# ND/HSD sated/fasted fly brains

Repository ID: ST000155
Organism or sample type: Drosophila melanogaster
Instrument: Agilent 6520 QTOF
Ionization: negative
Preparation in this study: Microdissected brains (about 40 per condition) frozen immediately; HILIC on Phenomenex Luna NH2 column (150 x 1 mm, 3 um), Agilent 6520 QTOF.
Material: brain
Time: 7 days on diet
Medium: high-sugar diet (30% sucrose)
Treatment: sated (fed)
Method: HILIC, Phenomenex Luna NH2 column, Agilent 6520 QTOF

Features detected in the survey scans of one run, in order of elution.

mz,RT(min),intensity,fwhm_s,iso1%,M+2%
234.923,0.23,9.8e2,18,-,-
141.017,0.26,8.9e2,41,-,-
120.037,0.33,8.8e2,11,-,-
958.977,0.33,8.5e2,7,-,-
248.975,0.35,2.7e3,14,-,-
270.883,0.35,1.3e3,25,-,-
156.945,0.35,1.1e3,13,-,-
214.912,0.36,6.9e2,14,-,-
138.940,0.36,6.9e2,18,-,-
134.972,0.38,7.2e2,24,-,-
292.891,0.41,2.1e3,13,-,-
261.056,0.41,8.9e2,7,-,-
312.906,0.48,9.6e2,66,-,-
156.948,0.51,1.0e3,50,-,-
176.926,0.51,7.2e2,5,-,-
969.003,0.53,7.2e2,57,-,-
435.083,0.55,1.5e3,5,39,-
192.903,0.55,1.0e3,65,-,-
212.074,0.55,7.5e2,66,-,-
248.973,0.56,2.4e3,22,-,-
417.074,0.56,1.0e3,6,-,-
285.048,0.58,9.2e2,18,-,-
234.924,0.71,9.0e2,15,-,-
156.950,0.73,1.1e3,11,-,-
338.894,0.76,7.1e2,15,-,-
285.044,0.80,8.2e2,12,-,-
210.922,0.81,1.7e3,5,-,-
150.935,0.83,7.2e2,17,-,-
177.038,0.83,6.9e2,9,-,-
253.020,0.86,7.1e2,12,-,-
233.922,0.90,1.3e3,13,-,-
247.048,0.91,1.3e3,22,-,-
210.925,0.95,2.2e3,37,-,-
234.922,0.95,1.1e3,36,-,-
310.900,0.95,8.8e2,33,-,-
94.980,0.95,7.2e2,20,-,-
338.896,0.96,9.2e2,11,-,-
192.905,0.98,1.0e3,10,-,-
285.047,0.98,9.8e2,17,-,-
397.865,0.98,6.9e2,7,-,-
